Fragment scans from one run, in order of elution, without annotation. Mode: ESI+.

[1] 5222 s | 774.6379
#mz RelativeIntensity
184.026 999
185.064 34
390.280 33
394.228 32
414.344 40
503.500 33
506.372 29
633.595 40
651.736 31
686.555 35
708.754 31
714.542 102
716.823 29
731.519 281
755.042 35
756.556 123
757.431 93
768.380 53

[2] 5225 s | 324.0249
#mz RelativeIntensity
123.091 34
137.147 34
180.168 38
181.225 59
211.026 33
233.095 46
236.168 74
252.110 38
263.261 104
263.977 999
265.056 578
267.213 46
281.797 144
296.224 36
305.273 300
306.174 331
307.244 84
310.236 41

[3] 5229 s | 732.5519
#mz RelativeIntensity
184.226 596
185.008 325
419.236 251
427.940 194
461.489 242
547.532 260
620.383 383
625.219 289
669.900 205
672.457 504
688.241 449
689.570 393
695.666 220
703.508 593
713.742 999
714.434 918
715.470 364
723.383 251

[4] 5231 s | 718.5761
#mz RelativeIntensity
183.970 75
294.335 31
353.004 31
433.333 35
462.424 24
579.326 25
593.438 25
621.193 38
629.260 25
633.358 30
636.259 37
657.870 23
660.290 66
688.829 64
690.437 65
699.772 106
701.388 114
718.571 999

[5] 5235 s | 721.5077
#mz RelativeIntensity
183.996 999
263.277 42
405.784 43
413.077 63
511.489 47
547.771 90
555.789 49
589.438 41
594.448 80
596.419 40
597.643 143
639.344 45
663.256 99
664.001 69
677.597 68
679.341 64
694.850 46
703.366 224

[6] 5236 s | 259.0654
#mz RelativeIntensity
121.002 161
157.001 286
159.111 444
171.070 119
187.064 130
199.027 344
200.122 283
202.048 157
203.214 344
213.134 190
215.085 228
216.074 195
217.090 999
223.204 150
231.105 289
240.166 348
241.188 980
242.125 390

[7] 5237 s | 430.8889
#mz RelativeIntensity
99.041 11
208.894 106
210.908 52
311.389 11
318.914 484
320.915 999
343.004 14
371.180 17
373.109 11
412.252 18
413.234 63

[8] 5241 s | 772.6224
#mz RelativeIntensity
183.992 999
504.446 26
508.552 39
577.455 25
612.750 24
627.732 33
700.365 33
712.122 47
712.946 42
713.652 162
728.305 65
729.594 154
742.372 53
751.883 35
754.630 141
755.594 96
756.481 24
763.296 30

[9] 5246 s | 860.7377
#mz RelativeIntensity
184.053 999
185.069 176
186.050 45
493.494 34
504.341 41
563.395 45
596.652 28
604.139 74
675.607 48
773.638 163
775.534 28
800.383 75
801.407 89
802.402 53
842.472 177
843.560 196
851.902 55
860.735 668

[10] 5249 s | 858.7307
#mz RelativeIntensity
183.966 999
184.969 25
594.557 14
798.674 20
799.765 15
840.909 25
841.871 11

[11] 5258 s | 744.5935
#mz RelativeIntensity
184.042 999
603.739 238
617.507 122
642.875 118
659.414 264
660.745 139
681.631 133
683.887 326
684.649 915
685.681 404
687.637 129
701.977 138
712.354 188
715.953 124
725.846 553
726.606 437
727.542 297
728.969 188

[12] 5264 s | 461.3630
#mz RelativeIntensity
141.151 104
155.144 82
179.082 86
289.106 250
303.007 200
307.238 164
345.265 80
401.023 436
402.197 234
403.188 346
404.381 87
417.266 80
418.260 112
419.139 70
443.325 999
444.299 512
452.496 138
459.407 78

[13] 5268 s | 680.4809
#mz RelativeIntensity
483.702 419
529.963 169
535.730 306
568.294 333
573.115 152
586.404 214
595.098 185
613.263 194
620.614 207
624.557 999
634.991 189
649.881 275
652.801 185
661.643 351
662.424 203
663.320 477
673.086 236
675.116 214

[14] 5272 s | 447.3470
#mz RelativeIntensity
141.083 661
148.991 39
288.064 49
289.085 999
294.234 13
303.111 20
307.165 361
349.294 29
361.149 13
362.040 12
387.205 50
389.157 19
391.113 19
405.366 19
415.263 12
429.246 175
430.331 72
431.109 16

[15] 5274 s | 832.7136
#mz RelativeIntensity
183.993 999
185.106 42
355.026 18
503.152 15
594.558 16
609.206 12
745.608 25
747.593 14
768.487 11
772.754 38
773.588 62
774.590 34
788.657 24
789.832 24
800.590 16
802.467 19
814.557 52
815.500 34

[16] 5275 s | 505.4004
#mz RelativeIntensity
203.059 63
393.177 65
403.175 58
417.147 61
419.834 69
423.191 64
429.365 105
443.422 136
445.076 525
446.361 133
447.250 227
461.270 69
463.275 61
469.397 172
487.398 999
488.312 449
496.280 98
497.031 106

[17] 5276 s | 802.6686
#mz RelativeIntensity
184.006 999
504.408 17
538.497 20
546.645 30
574.536 25
661.535 23
725.335 18
733.890 15
742.497 35
743.289 37
744.072 24
744.703 39
757.372 17
759.603 38
770.589 35
784.693 140
785.671 26
802.667 902

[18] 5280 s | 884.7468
#mz RelativeIntensity
183.991 999
478.450 16
504.537 23
592.601 28
600.542 14
601.522 30
602.440 22
620.565 13
627.750 20
698.300 15
799.665 27
824.567 92
825.658 58
826.817 32
849.767 21
866.127 38
866.816 83
867.621 21

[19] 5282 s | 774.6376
#mz RelativeIntensity
184.002 999
488.131 42
559.299 35
651.539 40
677.691 38
680.386 31
686.545 49
713.389 29
714.447 108
715.643 61
716.583 57
731.439 382
742.384 32
746.419 27
756.458 122
757.475 88
758.200 25
760.237 27

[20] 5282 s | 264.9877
#mz RelativeIntensity
221.992 86
222.976 999
223.978 495
224.979 155
241.987 11
247.972 37
264.987 783

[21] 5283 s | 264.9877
#mz RelativeIntensity
109.144 77
123.050 73
137.004 75
149.053 73
152.912 59
159.090 55
181.147 54
190.914 115
194.179 75
205.200 61
207.138 137
209.092 98
219.274 100
220.047 120
229.222 69
246.097 133
247.242 999
247.936 163

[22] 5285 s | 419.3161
#mz RelativeIntensity
127.068 411
149.018 130
167.019 43
275.078 999
293.117 344
297.150 38
303.041 50
334.070 37
345.208 36
359.034 236
361.118 144
363.245 66
377.209 32
383.366 57
387.215 52
401.207 562
402.286 152
410.817 39

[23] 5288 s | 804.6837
#mz RelativeIntensity
184.036 999
185.138 54
474.230 25
533.578 24
547.341 27
548.579 29
591.497 126
621.842 52
663.496 26
692.809 33
744.828 61
745.689 102
761.634 58
768.433 23
772.704 42
786.686 84
787.616 153
795.541 25

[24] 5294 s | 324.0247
#mz RelativeIntensity
137.028 24
193.219 42
195.168 23
226.282 38
237.252 46
239.122 50
251.274 40
263.256 138
263.982 999
264.939 472
268.165 92
278.213 22
280.246 54
288.172 40
295.268 44
305.298 249
306.258 71
307.140 96

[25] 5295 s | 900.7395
#mz RelativeIntensity
183.974 999
184.988 62
520.435 140
601.602 471
603.658 249
605.670 77
621.479 78
645.699 66
728.616 81
734.603 65
782.693 74
816.121 65
840.439 116
841.630 815
842.710 79
865.044 140
882.705 625
883.718 839

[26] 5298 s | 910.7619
#mz RelativeIntensity
184.070 357
602.809 230
625.628 302
626.538 239
627.622 369
628.591 325
653.857 240
654.679 180
825.798 719
847.650 169
850.593 999
851.702 955
852.772 440
866.232 180
874.521 187
892.501 887
893.398 675
894.239 207

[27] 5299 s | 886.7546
#mz RelativeIntensity
184.085 999
185.054 134
478.395 85
504.364 70
545.518 68
584.605 76
629.471 93
658.206 93
770.449 83
782.823 87
826.500 331
827.237 134
842.485 69
843.354 71
844.046 99
851.622 148
868.946 447
869.810 225

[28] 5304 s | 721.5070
#mz RelativeIntensity
184.022 999
435.781 79
533.520 201
575.548 101
580.444 124
587.325 69
594.278 63
595.343 143
597.783 100
618.753 96
635.901 104
660.514 110
661.486 241
662.426 190
679.531 66
690.681 121
702.712 217
703.569 298

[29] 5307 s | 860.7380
#mz RelativeIntensity
184.000 999
185.016 170
186.054 51
335.105 37
604.433 120
675.819 67
677.919 90
773.566 139
775.529 60
799.148 86
800.410 73
801.866 39
814.746 44
817.995 49
824.274 55
842.186 71
842.992 129
843.656 140

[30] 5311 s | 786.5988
#mz RelativeIntensity
183.993 999
420.272 16
504.380 27
536.252 14
550.509 18
618.505 19
667.585 14
698.637 27
701.304 27
724.641 23
726.466 28
727.894 55
728.866 21
757.720 35
768.475 130
769.387 63
770.245 15
777.623 37

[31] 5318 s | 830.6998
#mz RelativeIntensity
183.979 999
184.967 12
573.399 14
574.722 29
689.596 14
771.693 23
812.401 34
813.198 22

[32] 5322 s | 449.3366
#mz RelativeIntensity
106.035 263
109.101 364
113.133 265
224.979 906
231.074 264
261.323 287
265.983 395
266.982 999
267.007 660
346.994 345
364.299 309

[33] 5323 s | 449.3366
#mz RelativeIntensity
289.024 129
290.164 222
291.226 188
361.302 172
364.213 87
375.183 131
389.070 999
390.283 227
391.048 254
392.282 154
403.304 89
405.345 217
406.033 169
407.164 214
413.052 144
431.313 909
432.148 518
433.071 113

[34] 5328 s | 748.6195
#mz RelativeIntensity
183.950 999
185.133 67
491.390 109
518.591 35
573.729 64
654.148 36
666.490 41
687.926 115
688.635 55
691.285 56
704.250 64
705.588 62
712.085 43
712.706 77
729.746 104
730.584 270
731.226 75
732.021 97

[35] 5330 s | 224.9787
#mz RelativeIntensity
123.003 201
146.973 113
164.189 50
165.139 123
168.208 147
183.178 285
191.212 135
193.205 137
197.020 127
207.185 999

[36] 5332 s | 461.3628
#mz RelativeIntensity
141.114 171
289.154 196
303.290 120
373.226 76
384.343 69
390.383 78
401.119 455
402.186 246
403.180 624
404.022 78
405.175 115
419.314 144
430.150 78
443.274 999
444.363 658
452.167 242
453.050 97
459.229 105

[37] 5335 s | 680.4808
#mz RelativeIntensity
547.296 300
557.497 273
565.395 280
592.092 295
594.496 379
595.331 296
596.293 263
604.338 245
619.893 566
622.106 903
624.547 691
632.549 427
638.503 401
658.179 245
662.359 999
663.614 382
670.890 452
671.964 342

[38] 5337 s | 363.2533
#mz RelativeIntensity
99.126 203
148.930 109
195.135 151
247.179 590
265.174 231
275.230 90
281.148 88
302.325 101
303.030 999
305.120 312
306.066 72
307.127 225
317.331 105
319.266 118
321.144 129
327.330 109
345.178 747
346.218 204

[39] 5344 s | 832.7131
#mz RelativeIntensity
183.997 999
185.156 65
355.128 39
492.426 14
594.639 21
647.292 26
745.565 58
747.362 13
756.661 17
772.688 56
773.658 53
774.470 16
790.188 14
796.690 21
800.866 14
814.452 81
815.158 35
815.833 32

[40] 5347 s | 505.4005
#mz RelativeIntensity
283.112 54
378.101 62
379.245 55
417.248 127
420.125 51
429.491 76
443.327 60
445.252 390
447.192 235
461.521 73
462.259 91
463.193 88
469.390 96
470.469 50
473.384 67
487.347 999
488.168 220
496.957 78

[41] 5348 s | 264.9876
#mz RelativeIntensity
205.974 12
207.003 12
207.975 10
221.992 79
222.976 999
223.978 539
224.979 207
241.987 11
247.972 41
264.987 805

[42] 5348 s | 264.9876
#mz RelativeIntensity
109.077 64
134.990 51
136.147 53
149.190 79
151.152 65
177.043 62
181.112 104
192.883 59
204.123 77
205.101 62
207.010 140
221.044 47
223.038 47
229.129 57
236.012 64
246.222 128
247.166 999
248.222 116

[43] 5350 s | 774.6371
#mz RelativeIntensity
184.024 675
185.133 19
414.152 16
470.449 20
510.764 19
611.770 16
628.538 16
633.299 16
645.511 16
702.262 19
703.926 18
706.187 14
711.051 22
714.492 61
731.597 154
756.643 170
761.026 15
774.638 999

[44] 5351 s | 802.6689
#mz RelativeIntensity
184.013 999
510.532 27
511.680 22
573.412 25
648.423 36
661.801 18
702.296 29
718.113 23
740.216 18
741.580 20
742.528 71
743.515 29
744.708 53
759.774 79
777.206 28
784.579 118
785.444 27
787.929 20

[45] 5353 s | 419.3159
#mz RelativeIntensity
85.072 66
127.032 447
148.946 162
274.100 62
275.102 999
293.199 323
326.868 45
331.263 39
333.903 43
359.082 371
361.132 116
373.125 85
374.858 38
377.178 44
384.173 42
401.259 578
402.211 181
419.311 986

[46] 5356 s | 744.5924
#mz RelativeIntensity
183.945 926
255.113 135
408.862 166
414.318 156
489.416 181
554.374 136
603.559 216
613.748 154
626.824 174
670.492 126
681.402 179
684.425 972
685.463 587
686.434 226
698.514 131
725.733 476
726.507 999
727.771 218

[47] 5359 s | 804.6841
#mz RelativeIntensity
184.064 999
185.055 54
561.693 37
576.484 29
578.596 34
591.411 115
619.590 33
621.517 38
654.921 30
663.579 35
719.355 52
742.993 27
744.556 123
745.545 156
746.548 109
761.787 102
786.595 165
787.699 168

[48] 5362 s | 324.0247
#mz RelativeIntensity
137.058 24
149.114 40
238.197 66
249.201 36
263.171 39
264.012 999
265.033 631
266.017 26
267.323 37
268.173 40
274.277 55
277.086 41
279.285 27
280.116 37
281.314 49
282.013 51
305.338 259
306.245 222

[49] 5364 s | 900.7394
#mz RelativeIntensity
184.047 999
518.615 80
599.718 136
601.658 567
603.663 173
621.540 369
636.562 122
840.283 115
841.561 814
842.682 112
858.486 179
864.139 104
865.862 99
869.158 131
882.183 261
882.932 330
883.855 733
891.995 88

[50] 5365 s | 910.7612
#mz RelativeIntensity
183.944 544
599.510 182
625.636 153
627.502 220
628.742 138
642.369 172
650.411 151
725.610 107
823.560 97
824.917 154
825.772 651
838.824 149
850.534 382
851.659 999
852.705 354
874.167 159
892.497 452
893.277 543

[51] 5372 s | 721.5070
#mz RelativeIntensity
184.052 999
185.203 67
456.549 79
500.449 71
529.350 61
533.503 103
573.381 80
579.370 70
597.666 146
635.959 88
660.949 229
661.710 169
663.018 120
677.801 116
698.537 67
702.977 352
703.821 120
704.527 105

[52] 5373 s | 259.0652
#mz RelativeIntensity
149.177 134
156.990 168
159.187 176
167.124 115
185.156 151
199.196 775
200.085 162
201.092 235
213.170 300
214.147 140
216.140 146
217.098 933
218.159 208
229.216 159
230.183 162
231.147 302
241.213 999
242.102 247

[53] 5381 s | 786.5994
#mz RelativeIntensity
183.989 999
503.724 22
504.678 33
522.462 50
683.206 26
698.342 23
701.279 54
702.707 21
717.364 23
721.030 31
726.650 34
727.544 83
728.548 25
749.823 25
764.249 50
768.497 245
769.657 108
777.858 34

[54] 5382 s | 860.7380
#mz RelativeIntensity
183.966 999
185.043 268
186.080 76
558.523 76
604.481 59
771.858 54
773.620 106
774.481 71
775.386 71
778.339 55
800.672 86
801.802 130
802.708 73
824.222 50
828.683 86
842.548 136
843.360 211
852.012 56

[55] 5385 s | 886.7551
#mz RelativeIntensity
184.016 999
184.995 93
186.118 91
478.410 74
493.281 72
504.379 78
601.653 58
602.507 61
630.506 124
799.657 131
801.828 72
814.276 64
827.684 85
828.751 90
829.525 58
867.928 87
868.752 464
869.761 272

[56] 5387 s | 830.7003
#mz RelativeIntensity
184.012 999
185.030 12
566.503 11
573.505 26
574.814 12
647.645 32
689.793 18
718.827 15
770.527 36
771.641 19
772.510 14
812.578 71
813.556 22

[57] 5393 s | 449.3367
#mz RelativeIntensity
142.118 89
277.121 143
290.162 170
291.108 105
309.186 109
361.215 80
364.174 96
367.226 104
375.459 85
387.235 155
389.175 753
390.980 261
407.276 151
413.469 120
417.223 80
431.294 999
432.279 179
433.154 112

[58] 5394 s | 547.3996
#mz RelativeIntensity
95.086 19
102.984 14
133.086 78
134.090 16
165.089 15
169.088 14
193.013 130
212.194 15
248.209 16
255.301 16
261.071 15
263.018 59
266.985 24
291.234 17
292.234 35
305.138 999
467.221 33
525.901 17

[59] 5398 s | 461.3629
#mz RelativeIntensity
155.151 121
289.125 231
303.207 122
307.134 127
347.257 98
373.310 139
381.238 97
401.192 632
402.218 323
403.227 378
404.397 121
405.304 153
416.485 103
417.252 124
425.322 137
443.326 999
444.347 576
459.478 172

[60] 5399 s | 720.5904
#mz RelativeIntensity
184.055 999
477.372 247
484.170 144
551.580 169
563.428 115
579.548 202
580.480 113
582.321 120
594.569 363
609.718 122
618.776 134
645.603 122
660.244 294
676.412 217
689.983 150
699.648 161
702.034 300
702.856 323

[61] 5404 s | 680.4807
#mz RelativeIntensity
311.333 178
431.092 147
441.363 133
482.270 137
497.191 171
505.246 312
532.385 134
538.438 145
546.037 134
577.712 180
599.755 211
622.335 484
623.320 280
624.416 584
636.459 474
642.034 227
659.353 172
662.538 999

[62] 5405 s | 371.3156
#mz RelativeIntensity
129.102 134
147.082 147
241.157 159
259.129 655
283.078 111
285.941 80
288.971 200
309.358 75
310.982 305
312.182 92
313.144 163
325.194 125
327.138 75
328.993 223
353.154 600
354.120 158
355.062 999
362.266 134

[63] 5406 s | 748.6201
#mz RelativeIntensity
183.951 999
185.038 111
448.289 95
490.385 135
616.408 123
644.575 90
654.093 90
659.793 103
688.326 153
690.167 90
703.477 221
705.560 111
712.614 143
718.097 234
730.172 782
731.133 293
731.789 95
739.628 284

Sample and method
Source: Homo sapiens
Instrument: LTQ Orbitrap Velos
This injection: material: cultured lung cells, lipid extract; extract: MPLEx chloroform/methanol, organic phase (lipids); time: 36 h; strain: Calu-3; treatment: mock infection; method: lipidomics LC-MS/MS, positive mode, C18 column, LTQ Orbitrap Velos
Study: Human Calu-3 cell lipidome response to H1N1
